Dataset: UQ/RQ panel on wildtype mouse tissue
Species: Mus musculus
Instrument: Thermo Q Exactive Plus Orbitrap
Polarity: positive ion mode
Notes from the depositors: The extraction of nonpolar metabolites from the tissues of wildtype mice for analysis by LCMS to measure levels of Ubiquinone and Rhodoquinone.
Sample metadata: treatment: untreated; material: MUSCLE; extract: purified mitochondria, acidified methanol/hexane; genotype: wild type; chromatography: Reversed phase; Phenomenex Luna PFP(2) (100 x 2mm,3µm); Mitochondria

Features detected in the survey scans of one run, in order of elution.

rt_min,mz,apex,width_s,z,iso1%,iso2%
4.79,905.757,1.7e4,4,-,-,-
4.79,695.604,1.6e4,4,-,-,-
4.79,989.745,1.4e4,3,-,-,-
4.80,937.776,4.6e4,4,-,-,-
4.80,670.521,4.5e4,6,-,-,-
4.80,884.710,4.5e4,3,-,-,-
4.80,806.701,4.2e4,5,-,-,-
4.80,870.720,4.1e4,30,-,-,-
4.80,868.705,4.1e4,10,-,-,-
4.80,827.682,4.0e4,7,-,-,-
4.80,860.662,3.9e4,4,-,-,-
4.80,727.608,3.8e4,9,-,-,-
4.80,650.613,3.8e4,7,-,-,-
4.80,899.735,3.8e4,8,-,-,-
4.80,967.769,3.7e4,2,1,72,-
4.80,694.633,3.7e4,6,-,-,-
4.80,801.638,3.7e4,6,-,-,-
4.80,689.518,3.6e4,7,-,-,-
4.80,954.768,3.5e4,4,-,-,-
4.80,797.680,3.5e4,4,-,-,-
4.80,684.591,3.5e4,4,-,-,-
4.80,774.679,3.4e4,4,-,-,-
4.80,750.666,3.4e4,6,-,-,-
4.80,887.709,3.2e4,9,-,-,-
4.80,780.684,3.1e4,9,-,-,-
4.80,802.668,2.8e4,7,-,-,-
4.80,687.570,2.8e4,4,-,-,-
4.80,715.624,2.5e4,4,-,-,-
4.80,888.743,2.1e4,6,-,-,-
4.80,697.615,1.8e4,3,-,-,-
4.80,707.640,1.7e4,4,-,-,-
4.81,630.616,4.1e4,9,-,-,-
4.81,799.667,3.5e4,6,-,-,-
4.81,933.704,3.4e4,10,-,-,-
4.81,855.707,3.4e4,6,-,-,-
4.81,816.674,3.3e4,4,-,-,-
4.81,798.675,3.1e4,3,-,-,-
4.81,759.567,2.4e4,6,-,-,-
4.81,652.620,1.7e4,4,-,-,-
4.81,987.752,1.5e4,4,-,-,-
4.82,704.528,4.1e4,4,-,-,-
4.82,876.738,3.1e4,6,-,-,-
4.82,891.672,2.5e4,6,-,-,-
4.82,872.723,2.2e4,12,-,-,-
4.82,621.600,1.5e4,4,-,-,-
4.83,697.522,4.6e4,4,-,-,-
4.83,740.649,4.6e4,6,-,-,-
4.83,772.639,4.1e4,3,-,-,-
4.83,640.591,4.0e4,9,-,-,-
4.83,886.712,3.8e4,6,-,-,-
4.83,641.590,3.5e4,7,-,-,-
4.83,630.625,3.4e4,4,-,-,-
4.83,910.739,3.4e4,7,-,-,-
4.83,669.606,2.7e4,6,-,-,-
4.83,637.629,2.3e4,4,-,-,-
4.83,673.529,2.3e4,7,-,-,-
4.83,662.606,2.0e4,6,-,-,-
4.83,675.493,1.5e4,3,-,-,-
4.83,604.611,1.3e4,5,-,-,-
4.83,757.465,1.2e4,9,-,-,-
4.84,776.563,3.8e4,7,-,-,-
4.84,774.552,3.6e4,6,-,-,-
4.84,620.606,3.5e4,6,-,-,-
4.84,726.603,3.1e4,8,-,-,-
4.84,990.701,2.7e4,4,1,86,-
4.84,824.684,2.6e4,4,-,-,-
4.84,649.611,2.2e4,5,-,-,-
4.84,651.551,1.7e4,4,-,-,-
4.84,711.634,1.6e4,9,-,-,-
4.84,674.519,1.3e4,6,-,-,-
4.85,733.494,4.2e4,2,-,-,-
4.85,613.620,4.1e4,8,-,-,-
4.85,672.616,4.0e4,5,1,58,28
4.85,713.630,3.4e4,9,-,-,-
4.85,863.608,3.3e4,6,-,-,-
4.85,730.654,3.1e4,4,-,-,-
4.85,818.715,2.3e4,4,-,-,-
4.85,806.398,1.8e4,5,-,-,-
4.85,669.501,1.5e4,4,-,-,-
4.86,660.488,4.1e4,6,1,51,-
4.86,712.617,4.0e4,7,-,-,-
4.86,838.557,3.6e4,5,-,-,-
4.86,811.554,3.4e4,6,-,-,-
4.86,862.627,3.1e4,5,-,-,-
4.86,830.713,2.6e4,3,-,-,-
4.86,819.595,1.9e4,13,-,-,-
4.86,780.550,1.4e4,9,-,-,-
4.86,949.743,1.4e4,6,-,-,-
4.87,664.272,4.4e4,4,-,-,-
4.87,777.581,2.9e4,5,-,-,-
4.87,908.719,2.8e4,10,-,-,-
4.87,888.700,2.4e4,5,-,-,-
4.87,938.743,2.2e4,6,-,-,-
4.87,634.613,2.1e4,4,-,-,-
4.87,797.372,1.7e4,3,-,-,-
4.87,809.355,1.4e4,2,-,-,-
4.88,804.709,4.3e4,5,-,-,-
4.88,928.767,3.2e4,2,1,68,-
4.88,760.400,3.0e4,3,1,43,70
4.88,734.542,1.7e4,3,-,-,-
4.89,606.592,3.7e4,5,-,-,-
4.89,946.731,2.5e4,4,-,-,-
4.89,704.414,2.2e4,13,-,-,-
4.89,617.468,1.2e4,4,-,-,-
4.89,978.762,1.2e4,6,-,-,-
4.90,820.742,3.5e4,7,-,-,-
4.90,882.711,2.5e4,9,-,-,-
4.90,622.609,1.8e4,6,-,-,-
4.90,720.044,1.5e4,20,-,-,-
4.90,985.765,1.4e4,5,-,-,-
4.90,718.549,1.3e4,5,-,-,-
4.90,623.386,1.3e4,6,-,-,-
4.91,901.700,3.8e4,5,-,-,-
4.91,605.532,3.6e4,6,-,-,-
4.91,629.604,3.4e4,5,-,-,-
4.91,626.585,2.8e4,12,-,-,-
4.91,795.675,1.9e4,5,-,-,-
4.91,953.759,1.7e4,4,-,-,-
4.91,965.810,1.6e4,9,-,-,-
4.92,922.763,3.8e4,6,-,-,-
4.92,607.519,3.6e4,4,-,-,-
4.92,758.612,2.5e4,4,-,-,-
4.92,640.579,2.2e4,9,-,-,-
4.92,729.639,2.2e4,3,-,-,-
4.92,955.763,2.1e4,3,-,-,-
4.92,697.635,2.0e4,6,-,-,-
4.92,811.705,1.9e4,9,-,-,-
4.93,928.748,2.8e4,8,-,-,-
4.93,694.647,2.5e4,10,-,-,-
4.93,836.579,2.4e4,12,1,56,-
4.93,654.613,2.4e4,5,-,-,-
4.93,657.592,2.3e4,4,-,-,-
4.93,818.470,2.1e4,10,-,-,-
4.93,940.738,2.0e4,8,-,-,-
4.93,847.642,1.8e4,2,-,-,-
4.93,792.731,1.8e4,2,-,-,-
4.93,775.255,1.8e4,3,-,-,-
4.93,776.246,1.7e4,6,1,67,-
4.93,782.684,1.7e4,2,-,-,-
4.93,619.436,1.6e4,9,-,-,-
4.93,803.634,1.4e4,7,-,-,-
4.93,972.761,1.3e4,5,-,-,-
4.93,739.093,1.3e4,3,-,-,-
4.94,634.618,4.3e4,9,1,48,-
4.94,666.643,3.6e4,8,-,-,-
4.94,687.629,3.0e4,5,1,50,43
4.94,898.762,2.7e4,10,-,-,-
4.94,760.671,2.2e4,2,-,-,-
4.94,846.738,1.5e4,11,-,-,-
4.94,812.519,1.3e4,7,-,-,-
4.95,830.695,4.4e4,6,1,48,-
4.95,804.686,3.7e4,3,1,43,-
4.95,631.551,3.5e4,4,-,-,-
4.95,778.678,3.4e4,4,-,-,-
4.95,708.643,3.4e4,10,-,-,-
4.95,752.656,3.0e4,9,-,-,-
4.95,671.606,3.0e4,6,-,-,-
4.95,668.631,2.9e4,5,-,-,-
4.95,813.707,2.9e4,4,-,-,-
4.95,696.636,2.8e4,7,-,-,-
4.95,786.684,2.3e4,3,-,-,-
4.95,985.785,1.7e4,4,-,-,-
4.95,647.595,1.6e4,3,-,-,-
4.95,673.525,1.5e4,6,-,-,-
4.95,984.786,1.5e4,12,-,-,-
4.95,877.733,1.4e4,11,-,-,-
4.95,768.117,1.4e4,4,-,-,-
4.95,875.662,1.3e4,4,-,-,-
4.96,921.747,4.6e4,6,-,-,-
4.96,680.580,4.3e4,4,-,-,-
4.96,943.743,3.8e4,9,-,-,-
4.96,686.548,2.7e4,31,-,-,-
4.96,969.769,2.7e4,4,1,78,-
4.96,933.686,2.5e4,12,-,-,-
4.96,676.626,2.4e4,7,1,58,-
4.96,724.653,2.4e4,12,-,-,-
4.96,808.718,2.3e4,14,-,-,-
4.96,731.605,2.2e4,4,-,-,-
4.96,824.711,1.8e4,11,-,-,-
4.96,669.611,1.8e4,8,-,-,-
4.96,673.627,1.3e4,6,-,-,-
4.96,674.505,1.2e4,6,-,-,-
4.97,654.500,4.3e4,4,-,-,-
4.97,938.785,4.2e4,8,-,-,-
4.97,692.659,4.1e4,17,-,-,-
4.97,783.621,3.4e4,6,-,-,-
4.97,891.682,3.2e4,16,-,-,-
4.97,757.612,3.0e4,10,-,-,-
4.97,927.729,3.0e4,7,-,-,-
4.97,964.815,2.9e4,8,-,-,-
4.97,780.708,2.8e4,7,-,-,-
4.97,865.692,2.6e4,4,-,-,-
4.97,809.618,2.6e4,2,-,-,-
4.97,901.718,2.5e4,3,-,-,-
4.97,649.628,2.4e4,4,-,-,-
4.97,730.564,2.2e4,4,-,-,-
4.97,956.765,2.0e4,6,-,-,-
4.97,667.638,1.9e4,16,-,-,-
4.97,879.610,1.7e4,6,-,-,-
4.97,791.553,1.6e4,12,-,-,-
4.97,704.768,1.6e4,15,-,-,-
4.97,749.678,1.6e4,7,-,-,-
4.97,961.745,1.3e4,13,-,-,-
4.97,619.423,1.3e4,6,-,-,-
4.97,675.498,1.2e4,4,-,-,-
4.98,736.680,3.5e4,22,1,53,57
4.98,713.622,3.3e4,6,-,-,-
4.98,776.713,3.2e4,7,-,-,-
4.98,696.650,2.9e4,9,-,-,-
4.98,750.686,2.8e4,11,-,-,-
4.98,852.728,2.7e4,10,-,-,-
4.98,914.740,2.6e4,6,-,-,-
4.98,685.553,2.5e4,3,-,-,-
4.98,797.135,2.5e4,4,-,-,-
4.98,865.671,2.4e4,8,-,-,-
4.98,860.751,2.1e4,6,-,-,-
4.98,859.688,2.1e4,5,-,-,-
4.98,704.628,2.0e4,6,-,-,-
4.98,790.726,2.0e4,5,-,-,-
4.98,629.503,1.9e4,10,-,-,-
4.98,984.266,1.8e4,12,-,-,-
4.98,659.507,1.7e4,7,-,-,-
4.98,991.725,1.7e4,4,-,-,-
4.99,794.700,4.5e4,15,-,-,-
4.99,678.638,4.3e4,5,-,-,-
4.99,912.765,4.3e4,6,-,-,-
4.99,726.614,4.2e4,6,-,-,-
4.99,764.705,3.5e4,14,1,44,-
4.99,610.391,3.2e4,3,-,-,-
4.99,609.978,3.2e4,2,-,-,-
4.99,891.695,2.9e4,6,-,-,-
4.99,720.669,2.9e4,7,-,-,-
4.99,858.700,2.6e4,20,1,80,-
4.99,818.709,2.5e4,7,-,-,-
4.99,899.735,2.3e4,10,-,-,-
4.99,705.633,1.9e4,6,-,-,-
4.99,962.764,1.8e4,16,-,-,-
4.99,950.787,1.8e4,8,-,-,-
4.99,807.730,1.6e4,8,-,-,-
4.99,767.381,1.6e4,3,-,-,-
4.99,947.728,1.5e4,4,-,-,-
5.00,706.659,3.9e4,8,-,-,-
5.00,876.771,3.1e4,4,-,-,-
5.00,834.752,2.6e4,7,-,-,-
5.00,685.620,2.2e4,7,-,-,-
5.00,986.766,1.8e4,7,-,-,-
5.00,735.697,1.3e4,15,-,-,-
5.02,749.554,4.0e4,6,-,-,-
5.02,800.672,3.6e4,6,1,59,-
5.02,799.647,3.2e4,3,-,-,-
5.02,756.648,3.1e4,15,-,-,-
5.02,786.652,2.0e4,5,-,-,-
5.02,697.627,2.0e4,4,-,-,-
5.02,601.466,1.6e4,6,-,-,-
5.02,691.643,1.4e4,10,-,-,-
5.03,621.545,3.8e4,4,-,-,-
5.03,725.554,3.5e4,4,-,-,-
5.03,843.702,3.3e4,13,-,-,-
5.03,643.616,3.1e4,6,-,-,-
5.03,788.589,3.1e4,10,-,-,-
5.03,713.611,2.3e4,4,-,-,-
5.03,856.706,2.2e4,16,-,-,-
5.03,826.154,2.1e4,5,-,-,-
5.03,665.663,2.0e4,14,-,-,-
5.03,651.635,1.5e4,17,-,-,-
5.04,828.651,4.1e4,4,-,-,-
5.04,787.575,3.7e4,4,-,-,-
5.04,726.594,3.6e4,3,-,-,-
5.04,621.435,3.6e4,6,-,-,-
5.04,922.734,3.3e4,6,-,-,-
5.04,784.677,2.8e4,8,-,-,-
5.04,926.731,2.4e4,6,-,-,-
5.04,753.513,2.2e4,15,-,-,-
5.04,618.604,2.1e4,7,-,-,-
5.04,790.582,1.8e4,7,-,-,-
5.04,684.544,1.7e4,4,-,-,-
5.04,782.683,1.7e4,4,-,-,-
5.04,758.658,1.6e4,7,-,-,-
5.04,707.671,1.5e4,18,-,-,-
5.05,815.634,4.1e4,6,1,75,-
5.05,811.697,4.0e4,5,-,-,-
5.05,836.725,3.7e4,14,1,58,-
5.05,834.222,2.5e4,4,-,-,-
5.05,838.734,2.2e4,12,-,-,-
5.05,657.510,1.8e4,3,-,-,-
5.05,747.554,1.8e4,6,-,-,-
5.05,760.577,1.8e4,6,-,-,-
5.05,848.760,1.7e4,14,-,-,-
5.05,835.740,1.3e4,4,-,-,-
5.06,943.728,4.2e4,10,-,-,-
5.06,916.703,4.1e4,11,-,-,-
5.06,942.731,4.0e4,12,-,-,-
5.06,833.582,3.4e4,11,-,-,-
5.06,920.706,3.2e4,4,-,-,-
5.06,932.805,3.0e4,10,-,-,-
5.06,901.693,2.4e4,4,-,-,-
5.06,835.223,2.2e4,3,-,-,-
5.06,844.704,2.0e4,21,-,-,-
5.06,855.177,2.0e4,5,-,-,-
5.06,790.714,2.0e4,12,-,-,-
5.06,958.789,1.4e4,4,-,-,-
5.06,683.624,1.3e4,4,-,-,-
5.06,947.212,1.2e4,4,-,-,-
5.06,980.790,1.2e4,7,-,-,-
5.07,905.782,4.6e4,10,-,-,-
5.07,732.680,3.8e4,4,-,-,-
5.07,871.724,3.8e4,18,-,-,-
5.07,931.793,3.1e4,7,-,-,-
5.07,868.720,2.9e4,9,-,-,-
5.07,854.704,2.9e4,4,-,-,-
5.07,633.623,2.9e4,12,-,-,-
5.07,946.710,2.4e4,6,-,-,-
5.07,733.675,2.1e4,4,-,-,-
5.07,724.677,2.0e4,12,-,-,-
5.07,810.536,1.8e4,3,-,-,-
5.07,680.615,1.7e4,6,-,-,-
5.07,733.539,1.6e4,17,-,-,-
5.07,876.790,1.6e4,9,-,-,-
5.07,676.640,1.5e4,5,-,-,-
5.07,879.600,1.5e4,20,-,-,-
5.07,627.573,1.3e4,7,-,-,-
5.07,711.634,1.3e4,8,-,-,-
5.07,721.666,1.2e4,5,-,-,-
5.08,968.739,4.3e4,9,1,83,55
5.08,867.700,3.8e4,14,-,-,-
5.08,827.711,2.5e4,12,-,-,-
5.08,947.689,2.4e4,4,1,67,-
5.08,778.710,2.0e4,7,-,-,-
5.08,994.747,2.0e4,5,-,-,-
5.08,706.506,1.7e4,26,-,-,-
5.08,956.783,1.4e4,3,-,-,-
5.08,851.727,1.3e4,4,-,-,-
5.09,812.686,3.5e4,4,-,-,-
5.09,814.683,3.3e4,5,-,-,-
5.09,776.575,1.8e4,5,-,-,-
5.10,973.697,2.3e4,4,-,-,-
5.10,903.728,2.1e4,10,-,-,-
5.10,884.199,2.1e4,4,-,-,-
5.10,776.578,2.0e4,52,-,-,-
5.10,791.574,1.9e4,6,-,-,-
5.10,697.636,1.5e4,4,-,-,-
5.10,720.672,1.5e4,6,-,-,-
5.10,672.619,1.2e4,4,-,-,-
5.11,601.475,2.0e4,20,-,-,-
5.12,923.765,3.4e4,11,-,-,-
5.12,786.648,3.1e4,5,-,-,-
5.12,922.748,3.1e4,6,-,-,-
5.12,774.448,2.9e4,4,-,-,-
5.12,898.765,2.4e4,4,-,-,-
5.12,720.544,2.4e4,4,-,-,-
5.12,649.440,1.8e4,12,-,-,-
5.12,629.494,1.8e4,9,-,-,-
5.12,693.468,1.6e4,6,-,-,-
5.12,773.660,1.5e4,6,-,-,-
5.12,949.690,1.3e4,6,-,-,-
5.12,646.605,1.3e4,4,-,-,-
5.12,619.603,1.2e4,9,-,-,-
5.12,645.602,1.2e4,11,-,-,-
5.13,605.618,3.1e4,5,-,-,-
5.13,713.580,2.7e4,4,-,-,-
5.13,755.683,2.6e4,4,-,-,-
5.13,715.596,2.6e4,6,-,-,-
5.13,902.714,2.6e4,4,-,-,-
5.13,936.747,2.5e4,3,-,-,-
5.13,907.675,2.3e4,4,-,-,-
5.13,913.222,2.0e4,6,-,-,-
5.13,709.639,1.9e4,14,-,-,-
5.13,890.765,1.8e4,4,-,-,-
5.13,705.512,1.6e4,18,-,-,-
5.14,606.622,3.1e4,5,-,-,-
5.14,796.522,2.5e4,7,-,-,-
5.14,832.711,2.0e4,4,-,-,-
5.14,752.698,1.9e4,8,-,-,-
5.14,724.517,1.3e4,4,-,-,-
5.15,942.241,1.6e4,7,-,-,-
5.15,601.569,1.5e4,8,-,-,-
5.15,767.671,1.3e4,9,-,-,-
5.15,635.561,1.2e4,5,-,-,-
5.16,688.644,4.1e4,5,1,65,-
5.16,714.587,2.2e4,4,-,-,-
5.16,781.414,1.8e4,4,1,66,-
5.16,776.456,1.7e4,4,-,-,-
5.16,829.702,1.6e4,5,-,-,-
5.16,956.765,1.6e4,6,-,-,-
5.16,765.698,1.3e4,8,-,-,-
5.16,691.519,1.3e4,5,-,-,-
5.16,740.655,1.2e4,5,-,-,-
5.17,922.733,4.3e4,11,-,-,-
5.17,941.730,4.1e4,7,-,-,-
5.17,984.275,4.0e4,32,-,-,-
5.17,920.711,3.4e4,9,-,-,-
5.17,780.694,2.7e4,15,-,-,-
5.17,765.514,1.7e4,3,-,-,-
5.17,648.448,1.5e4,5,-,-,-
5.17,753.678,1.5e4,6,-,-,-
5.17,802.703,1.3e4,4,-,-,-
5.17,701.604,1.3e4,10,-,-,-
5.18,668.624,4.3e4,20,-,-,-
5.18,879.760,3.5e4,9,-,-,-
5.18,706.673,3.3e4,11,-,-,-
